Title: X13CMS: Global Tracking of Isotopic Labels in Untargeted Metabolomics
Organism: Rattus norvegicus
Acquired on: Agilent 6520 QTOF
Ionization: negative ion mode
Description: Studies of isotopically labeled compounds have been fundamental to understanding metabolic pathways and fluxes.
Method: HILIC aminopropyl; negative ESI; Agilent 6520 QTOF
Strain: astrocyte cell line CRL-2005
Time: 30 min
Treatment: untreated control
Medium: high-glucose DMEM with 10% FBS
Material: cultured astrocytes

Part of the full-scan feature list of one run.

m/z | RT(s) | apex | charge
1061.745 | 96 | 5.2e3 | -
887.621 | 96 | 8.3e3 | -
350.301 | 96 | 8.2e3 | -
945.664 | 96 | 7.7e3 | -
219.173 | 97 | 1.2e4 | -
415.301 | 97 | 1.2e4 | -
829.579 | 97 | 7.6e3 | -
965.558 | 97 | 7.5e3 | -
282.249 | 97 | 6.5e3 | -
392.184 | 97 | 6.5e3 | -
261.131 | 97 | 6.0e3 | -
36.967 | 97 | 5.8e3 | -
495.241 | 97 | 5.1e3 | -
585.502 | 98 | 8.1e3 | -
349.271 | 98 | 7.4e3 | -
692.314 | 98 | 6.6e3 | -
368.312 | 99 | 1.0e4 | -
239.062 | 99 | 9.4e3 | -
359.163 | 99 | 7.5e3 | 1
439.295 | 99 | 5.6e3 | -
221.053 | 99 | 4.1e3 | -
367.240 | 100 | 1.1e4 | -
125.096 | 100 | 6.5e3 | -
361.255 | 100 | 4.2e3 | -
99.080 | 100 | 3.9e3 | -
276.095 | 100 | 3.6e3 | -
463.164 | 100 | 3.2e3 | -
409.263 | 101 | 6.6e3 | -
447.327 | 101 | 6.3e3 | -
370.327 | 101 | 5.6e3 | -
127.039 | 101 | 5.4e3 | -
209.112 | 101 | 5.0e3 | -
467.303 | 101 | 3.9e3 | -
476.213 | 101 | 3.4e3 | -
457.184 | 102 | 1.1e4 | 1
97.028 | 102 | 1.1e4 | -
91.034 | 102 | 7.7e3 | -
237.092 | 102 | 7.7e3 | -
491.348 | 102 | 6.9e3 | -
669.431 | 102 | 4.7e3 | -
171.099 | 102 | 4.0e3 | -
787.492 | 102 | 4.0e3 | -
189.091 | 102 | 3.3e3 | -
100.986 | 102 | 3.2e3 | -
465.296 | 102 | 3.1e3 | -
117.033 | 103 | 1.0e4 | -
799.369 | 103 | 7.1e3 | 1
843.387 | 103 | 5.7e3 | 1
163.063 | 103 | 5.6e3 | -
716.410 | 103 | 4.2e3 | -
463.323 | 103 | 3.9e3 | -
153.091 | 103 | 3.6e3 | -
56.996 | 103 | 3.0e3 | -
448.168 | 104 | 6.6e3 | -
384.307 | 104 | 6.4e3 | -
445.336 | 104 | 5.3e3 | -
859.332 | 104 | 5.3e3 | -
1021.464 | 104 | 4.6e3 | -
206.080 | 104 | 3.6e3 | -
379.248 | 104 | 3.6e3 | -
815.371 | 104 | 3.0e3 | -
760.405 | 104 | 2.8e3 | -
140.985 | 104 | 2.7e3 | -
465.167 | 105 | 5.6e3 | -
136.043 | 105 | 4.8e3 | -
1065.482 | 105 | 4.7e3 | 1
337.326 | 105 | 3.6e3 | -
700.293 | 105 | 2.8e3 | -
195.045 | 105 | 2.7e3 | -
737.388 | 105 | 2.6e3 | -
388.156 | 106 | 4.7e3 | -
732.274 | 106 | 4.7e3 | 1
137.059 | 106 | 4.1e3 | -
211.065 | 106 | 4.0e3 | -
225.149 | 106 | 3.9e3 | -
351.097 | 106 | 2.7e3 | -
142.032 | 107 | 1.0e4 | -
181.085 | 107 | 9.1e3 | -
153.019 | 107 | 8.1e3 | -
159.137 | 107 | 7.4e3 | -
133.009 | 107 | 6.8e3 | -
793.396 | 107 | 5.9e3 | 1
108.021 | 107 | 5.2e3 | -
223.131 | 107 | 3.8e3 | -
729.390 | 107 | 3.4e3 | -
809.391 | 107 | 3.2e3 | 1
353.177 | 107 | 2.3e3 | -
307.209 | 108 | 1.2e4 | -
135.045 | 108 | 1.1e4 | -
134.061 | 108 | 9.4e3 | -
866.554 | 108 | 8.5e3 | 1
155.067 | 108 | 7.8e3 | -
93.034 | 108 | 7.8e3 | -
894.577 | 108 | 7.6e3 | 1
109.040 | 108 | 7.5e3 | -
99.044 | 108 | 7.1e3 | -
143.106 | 108 | 6.7e3 | -
446.191 | 108 | 5.4e3 | -
203.084 | 108 | 5.2e3 | -
892.566 | 108 | 5.0e3 | 1
87.010 | 108 | 4.8e3 | -
896.591 | 108 | 4.6e3 | -
140.071 | 108 | 4.6e3 | -
127.074 | 108 | 2.6e3 | -
764.372 | 108 | 2.6e3 | -
842.550 | 109 | 1.2e4 | 1
111.045 | 109 | 8.6e3 | -
113.058 | 109 | 8.4e3 | -
129.055 | 109 | 6.3e3 | -
143.068 | 109 | 4.3e3 | -
129.088 | 109 | 4.2e3 | -
217.041 | 109 | 3.5e3 | -
126.091 | 109 | 3.2e3 | -
83.047 | 109 | 2.4e3 | -
774.427 | 110 | 4.1e3 | -
840.548 | 110 | 4.0e3 | 1
211.127 | 110 | 3.9e3 | -
180.059 | 110 | 2.8e3 | -
816.556 | 111 | 9.0e3 | 1
101.057 | 111 | 8.6e3 | -
712.389 | 111 | 8.6e3 | 1
804.560 | 111 | 5.6e3 | -
115.074 | 111 | 5.6e3 | -
806.556 | 112 | 7.7e3 | 1
121.029 | 112 | 4.6e3 | -
431.309 | 112 | 4.1e3 | -
57.035 | 112 | 3.8e3 | -
367.223 | 112 | 3.5e3 | -
86.025 | 112 | 1.1e4 | -
159.100 | 112 | 8.0e3 | -
137.060 | 112 | 5.8e3 | -
754.295 | 112 | 5.7e3 | -
187.104 | 112 | 4.3e3 | -
421.239 | 112 | 3.2e3 | -
43.019 | 112 | 2.8e3 | -
183.100 | 112 | 2.8e3 | -
286.269 | 112 | 2.4e3 | -
437.263 | 113 | 1.2e4 | -
618.338 | 113 | 1.1e4 | 1
616.323 | 113 | 9.5e3 | -
644.954 | 113 | 8.9e3 | -
990.647 | 113 | 8.8e3 | -
694.951 | 113 | 8.5e3 | -
594.958 | 113 | 8.3e3 | -
410.235 | 113 | 8.0e3 | 1
544.962 | 113 | 7.9e3 | -
744.946 | 113 | 7.4e3 | -
494.966 | 113 | 7.0e3 | -
251.001 | 113 | 6.8e3 | -
457.253 | 113 | 6.7e3 | -
407.218 | 113 | 6.1e3 | -
794.942 | 113 | 6.1e3 | -
566.345 | 113 | 5.9e3 | -
774.530 | 113 | 5.7e3 | -
545.311 | 113 | 5.4e3 | -
369.209 | 113 | 5.0e3 | -
1051.642 | 113 | 5.0e3 | -
844.941 | 113 | 5.0e3 | -
589.331 | 113 | 4.9e3 | -
414.201 | 113 | 4.7e3 | -
633.361 | 113 | 4.7e3 | -
254.218 | 113 | 4.0e3 | -
776.537 | 113 | 3.9e3 | -
477.285 | 113 | 3.6e3 | -
775.523 | 113 | 3.5e3 | -
677.396 | 113 | 2.9e3 | -
796.513 | 113 | 2.8e3 | -
746.500 | 114 | 1.0e4 | 1
722.502 | 114 | 8.8e3 | 1
513.323 | 114 | 8.4e3 | -
742.528 | 114 | 8.4e3 | 1
484.299 | 114 | 7.8e3 | -
706.392 | 114 | 7.4e3 | -
750.533 | 114 | 7.0e3 | 1
714.489 | 114 | 6.9e3 | -
762.511 | 114 | 6.6e3 | -
738.496 | 114 | 6.3e3 | 1
367.354 | 114 | 5.6e3 | -
444.969 | 114 | 5.5e3 | -
670.368 | 114 | 5.1e3 | -
588.302 | 114 | 4.8e3 | -
772.513 | 114 | 4.6e3 | -
773.522 | 114 | 4.5e3 | -
702.403 | 114 | 4.3e3 | -
768.513 | 114 | 4.2e3 | -
732.409 | 114 | 3.8e3 | -
680.399 | 114 | 3.4e3 | -
844.564 | 114 | 3.1e3 | -
669.296 | 114 | 3.0e3 | -
381.210 | 114 | 2.9e3 | -
789.524 | 114 | 2.9e3 | -
237.130 | 114 | 2.8e3 | -
465.311 | 114 | 2.6e3 | -
700.506 | 114 | 2.5e3 | -
311.164 | 115 | 1.0e4 | -
674.381 | 115 | 5.8e3 | -
394.973 | 115 | 5.4e3 | -
344.978 | 115 | 5.2e3 | -
700.400 | 115 | 3.8e3 | -
431.326 | 115 | 3.7e3 | -
339.319 | 115 | 3.2e3 | -
728.393 | 115 | 3.1e3 | -
777.530 | 115 | 2.9e3 | -
205.056 | 115 | 2.7e3 | -
717.504 | 115 | 2.6e3 | -
171.135 | 116 | 5.6e3 | -
279.229 | 116 | 4.3e3 | -
294.981 | 116 | 3.7e3 | -
286.101 | 116 | 3.5e3 | -
267.229 | 116 | 2.9e3 | -
506.290 | 117 | 1.2e4 | -
379.248 | 117 | 9.3e3 | 1
333.110 | 117 | 4.8e3 | -
116.928 | 117 | 4.8e3 | -
766.380 | 117 | 3.9e3 | -
716.598 | 117 | 3.6e3 | -
508.289 | 117 | 2.8e3 | -
585.497 | 117 | 2.6e3 | -
464.306 | 117 | 2.4e3 | -
447.134 | 118 | 3.0e3 | -
745.495 | 118 | 2.6e3 | -
280.982 | 118 | 2.4e3 | -
339.225 | 119 | 6.2e3 | -
762.406 | 119 | 4.5e3 | -
333.114 | 119 | 4.0e3 | -
242.213 | 119 | 2.7e3 | -
653.301 | 119 | 2.6e3 | -
90.025 | 120 | 4.2e3 | -
130.085 | 120 | 4.1e3 | -
199.167 | 120 | 2.9e3 | -
480.293 | 121 | 1.2e4 | -
474.275 | 121 | 5.9e3 | -
98.024 | 121 | 5.6e3 | -
285.174 | 121 | 4.1e3 | -
778.403 | 121 | 3.6e3 | -
230.986 | 121 | 3.2e3 | -
103.075 | 122 | 1.1e4 | -
165.054 | 122 | 8.2e3 | -
395.262 | 122 | 6.9e3 | -
244.984 | 122 | 5.2e3 | -
277.118 | 122 | 4.6e3 | -
401.237 | 123 | 9.1e3 | 1
285.169 | 123 | 3.6e3 | -
334.139 | 123 | 2.9e3 | -
313.126 | 124 | 1.2e4 | -
173.956 | 124 | 1.1e4 | -
183.015 | 124 | 6.4e3 | -
83.025 | 124 | 6.3e3 | -
515.321 | 124 | 5.4e3 | -
289.118 | 124 | 4.7e3 | -
365.236 | 124 | 3.3e3 | -
462.293 | 124 | 2.8e3 | -
487.300 | 125 | 8.8e3 | -
374.217 | 125 | 7.6e3 | -
253.019 | 125 | 5.2e3 | -
489.294 | 125 | 4.4e3 | -
352.219 | 125 | 3.9e3 | -
220.063 | 125 | 3.6e3 | -
261.132 | 125 | 3.3e3 | -
376.213 | 125 | 3.1e3 | -
130.083 | 125 | 3.1e3 | -
154.060 | 125 | 2.7e3 | -
353.138 | 125 | 2.7e3 | -
174.057 | 125 | 2.4e3 | -
524.272 | 126 | 9.6e3 | 1
285.045 | 126 | 9.3e3 | -
221.054 | 126 | 4.5e3 | -
291.100 | 126 | 4.4e3 | -
116.071 | 126 | 3.8e3 | -
351.097 | 126 | 2.9e3 | -
136.989 | 126 | 2.6e3 | -
526.287 | 127 | 8.6e3 | -
120.021 | 127 | 3.2e3 | -
250.074 | 127 | 3.0e3 | -
209.075 | 127 | 8.1e3 | -
465.301 | 127 | 5.1e3 | -
451.149 | 127 | 4.2e3 | -
527.297 | 127 | 3.3e3 | -
439.269 | 127 | 3.0e3 | -
132.997 | 127 | 2.8e3 | -
389.156 | 128 | 8.7e3 | 1
114.054 | 128 | 3.4e3 | -
235.114 | 128 | 3.2e3 | -
196.994 | 128 | 3.2e3 | -
234.078 | 129 | 6.0e3 | -
502.285 | 129 | 4.2e3 | -
299.115 | 129 | 3.3e3 | -
436.277 | 130 | 6.1e3 | -
87.012 | 130 | 4.1e3 | -
136.936 | 130 | 2.6e3 | -
78.035 | 131 | 3.7e3 | -
100.987 | 131 | 3.1e3 | -
286.099 | 131 | 2.7e3 | -
314.130 | 131 | 2.5e3 | -
151.041 | 132 | 6.6e3 | -
249.035 | 132 | 2.8e3 | -
466.297 | 132 | 2.5e3 | -
321.207 | 133 | 8.6e3 | -
103.049 | 133 | 5.1e3 | -
405.296 | 133 | 2.9e3 | -
453.278 | 133 | 2.5e3 | -
193.102 | 134 | 8.6e3 | -
181.060 | 134 | 4.1e3 | -
253.073 | 134 | 2.7e3 | -
275.105 | 135 | 6.4e3 | -
75.963 | 135 | 3.6e3 | -
353.209 | 135 | 3.4e3 | -
265.126 | 135 | 2.8e3 | -
198.075 | 135 | 2.4e3 | -
452.279 | 136 | 8.2e3 | -
421.223 | 136 | 8.0e3 | 1
299.114 | 136 | 3.1e3 | -
217.033 | 137 | 3.9e3 | -
261.056 | 137 | 2.8e3 | -
235.174 | 137 | 2.4e3 | -
200.056 | 138 | 4.9e3 | -
171.130 | 138 | 4.8e3 | -
232.923 | 138 | 3.2e3 | -
367.212 | 138 | 2.6e3 | -
242.171 | 138 | 2.6e3 | -
246.075 | 139 | 3.7e3 | -
763.535 | 139 | 2.6e3 | -
425.251 | 139 | 2.6e3 | -
204.122 | 140 | 9.0e3 | -
417.071 | 140 | 2.9e3 | -
235.177 | 140 | 2.8e3 | -
149.056 | 141 | 7.3e3 | -
263.052 | 141 | 3.8e3 | -
102.054 | 141 | 2.7e3 | -
225.073 | 142 | 3.5e3 | -
211.130 | 142 | 4.4e3 | -
117.018 | 142 | 3.3e3 | -
628.325 | 143 | 4.2e3 | 1
274.063 | 143 | 3.3e3 | -
253.072 | 143 | 2.4e3 | -
337.201 | 144 | 6.3e3 | -
568.347 | 144 | 4.8e3 | -
357.145 | 144 | 3.8e3 | -
566.340 | 144 | 3.4e3 | -
513.321 | 144 | 3.2e3 | -
435.250 | 144 | 2.8e3 | -
702.401 | 144 | 2.5e3 | -
581.339 | 144 | 2.4e3 | -
564.393 | 144 | 2.4e3 | -
433.139 | 145 | 3.6e3 | -
195.042 | 145 | 3.2e3 | -
462.960 | 145 | 3.0e3 | -
297.241 | 145 | 2.6e3 | -
459.205 | 145 | 2.4e3 | -
555.327 | 146 | 5.1e3 | -
541.311 | 146 | 3.7e3 | -
670.361 | 146 | 3.5e3 | 1
720.406 | 146 | 3.2e3 | 1
151.045 | 146 | 2.9e3 | -
343.137 | 147 | 5.4e3 | -
381.230 | 147 | 5.1e3 | -
357.139 | 147 | 3.2e3 | -
764.512 | 147 | 2.8e3 | -
100.040 | 147 | 2.7e3 | -
363.212 | 147 | 2.4e3 | -
307.192 | 148 | 1.1e4 | 1
296.082 | 149 | 1.1e4 | -
145.047 | 149 | 4.7e3 | -
776.526 | 149 | 2.4e3 | -
453.273 | 149 | 2.4e3 | -
323.187 | 150 | 4.3e3 | -
748.514 | 150 | 3.8e3 | 1
367.218 | 150 | 3.7e3 | -
342.086 | 151 | 7.9e3 | -
397.222 | 151 | 5.7e3 | -
283.088 | 151 | 5.5e3 | -
793.533 | 151 | 3.5e3 | -
431.208 | 151 | 2.9e3 | -
295.160 | 151 | 2.7e3 | -
485.272 | 151 | 2.5e3 | -
417.207 | 152 | 8.1e3 | 1
541.292 | 152 | 3.6e3 | -
279.226 | 152 | 2.5e3 | -
373.114 | 153 | 4.2e3 | -
450.257 | 153 | 3.3e3 | -
344.981 | 154 | 3.7e3 | -
141.986 | 154 | 2.7e3 | -
242.080 | 155 | 3.4e3 | -
195.048 | 155 | 3.2e3 | -
157.004 | 155 | 2.8e3 | -
776.538 | 155 | 2.6e3 | -
151.050 | 155 | 2.6e3 | -
354.198 | 155 | 2.4e3 | -
353.200 | 156 | 1.1e4 | -
287.087 | 156 | 1.0e4 | -
441.249 | 156 | 3.5e3 | -
144.044 | 156 | 2.4e3 | -
101.057 | 158 | 8.2e3 | -
277.114 | 158 | 4.4e3 | -
289.116 | 158 | 3.9e3 | -
304.078 | 158 | 5.9e3 | -
417.069 | 158 | 2.4e3 | -
581.291 | 158 | 2.4e3 | -
279.159 | 159 | 1.2e4 | -
277.058 | 159 | 9.2e3 | -
